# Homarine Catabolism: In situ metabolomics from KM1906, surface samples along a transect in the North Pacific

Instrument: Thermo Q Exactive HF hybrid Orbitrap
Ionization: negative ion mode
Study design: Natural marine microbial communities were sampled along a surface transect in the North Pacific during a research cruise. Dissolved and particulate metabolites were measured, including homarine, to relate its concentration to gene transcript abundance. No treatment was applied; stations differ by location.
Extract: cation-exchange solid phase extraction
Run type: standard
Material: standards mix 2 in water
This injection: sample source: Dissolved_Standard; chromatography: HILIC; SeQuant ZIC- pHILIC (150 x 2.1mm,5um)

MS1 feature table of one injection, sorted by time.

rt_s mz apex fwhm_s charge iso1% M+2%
1110 100.039 6.7e4 40 - - -
1110 384.835 5.8e4 18 - - -
1111 285.244 7.0e4 13 - - -
1111 311.856 5.5e4 16 - - -
1112 212.134 8.6e4 6 - - -
1112 217.108 6.6e4 6 - - -
1112 151.039 6.4e4 7 - - -
1113 407.902 5.5e4 6 - - -
1114 308.856 8.0e4 35 - - -
1114 162.893 5.7e4 35 - - -
1115 141.000 2.2e5 22 - - -
1115 315.808 9.6e4 91 - - -
1115 143.915 9.4e4 27 - - -
1115 314.886 7.7e4 10 - - -
1116 148.051 3.6e5 6 - - -
1116 105.045 2.7e5 6 - - -
1116 120.056 2.7e5 6 - - -
1116 122.035 2.7e5 13 - - -
1116 115.003 2.2e5 113 - - -
1116 86.024 1.8e5 12 - - -
1116 387.834 9.8e4 13 - - -
1116 185.082 7.4e4 20 - - -
1116 237.124 6.6e4 21 - - -
1116 135.035 5.9e4 12 - - -
1116 161.082 5.2e4 5 - - -
1117 290.903 8.2e4 69 - - -
1117 271.228 7.0e4 57 - - -
1117 108.056 6.3e4 15 - - -
1117 158.016 6.0e4 21 - - -
1118 139.050 5.7e4 17 - - -
1118 313.811 5.4e4 7 - - -
1119 294.904 5.3e4 7 - - -
1119 119.034 5.3e4 6 - - -
1120 116.982 2.6e5 74 - - -
1120 221.009 8.2e4 39 - - -
1120 175.024 7.5e4 23 - - -
1120 472.952 7.4e4 25 - - -
1120 339.904 6.6e4 5 - - -
1120 200.173 5.7e4 14 - - -
1120 189.113 5.5e4 12 - - -
1120 112.998 5.3e4 11 - - -
1121 111.936 1.8e5 65 - - -
1121 226.875 1.5e5 31 - - -
1121 199.007 9.4e4 27 - - -
1121 285.244 7.5e4 13 - - -
1121 205.867 6.7e4 15 - - -
1121 174.961 5.7e4 9 - - -
1122 224.930 1.2e5 28 - - -
1122 234.932 9.1e4 19 - - -
1122 313.931 8.4e4 35 - - -
1122 198.078 6.7e4 6 - - -
1122 436.858 6.5e4 42 - - -
1122 89.990 5.2e4 24 - - -
1123 320.896 1.1e5 104 - - -
1123 185.082 6.0e4 10 - - -
1123 394.860 5.8e4 20 - - -
1124 227.035 9.4e4 35 - - -
1125 61.017 9.0e4 6 - - -
1125 118.008 6.4e4 6 - - -
1126 227.037 1.1e5 80 - - -
1126 136.941 8.2e4 66 - - -
1126 215.165 7.4e4 29 - - -
1126 203.056 6.2e4 19 - - -
1126 220.936 5.3e4 26 - - -
1127 138.940 1.3e5 61 - - -
1127 388.832 7.7e4 32 - - -
1128 144.056 7.6e4 11 - - -
1128 160.051 5.4e4 11 - - -
1128 146.035 5.2e4 10 - - -
1129 92.024 2.3e5 13 - - -
1129 203.869 8.9e4 42 - - -
1129 141.091 6.4e4 18 - - -
1129 237.124 5.5e4 10 - - -
1129 185.118 5.4e4 9 - - -
1129 199.097 5.2e4 17 - - -
1130 226.875 1.6e5 16 - - -
1131 186.933 2.3e5 99 - - -
1131 201.149 7.7e4 32 - - -
1131 313.811 6.7e4 14 - - -
1131 311.856 6.7e4 10 - - -
1132 224.878 3.9e5 210 - - -
1132 196.976 6.6e4 13 - - -
1132 174.946 6.2e4 11 - - -
1133 74.024 8.9e4 69 - - -
1134 339.904 9.1e4 22 - - -
1134 341.109 5.2e4 8 - - -
1135 139.937 3.3e5 89 - - -
1135 396.866 8.4e4 50 - - -
1135 239.872 7.5e4 25 - - -
1135 384.835 6.3e4 24 - - -
1135 212.958 6.3e4 7 - - -
1135 175.097 5.3e4 15 - - -
1136 131.035 2.0e5 8 - - -
1136 82.040 1.7e5 17 - - -
1136 164.046 9.9e4 7 - - -
1136 152.046 7.8e4 8 - - -
1136 119.024 7.7e4 6 - - -
1136 133.040 7.0e4 7 - - -
1136 173.046 6.7e4 12 - - -
1136 99.019 6.7e4 20 - - -
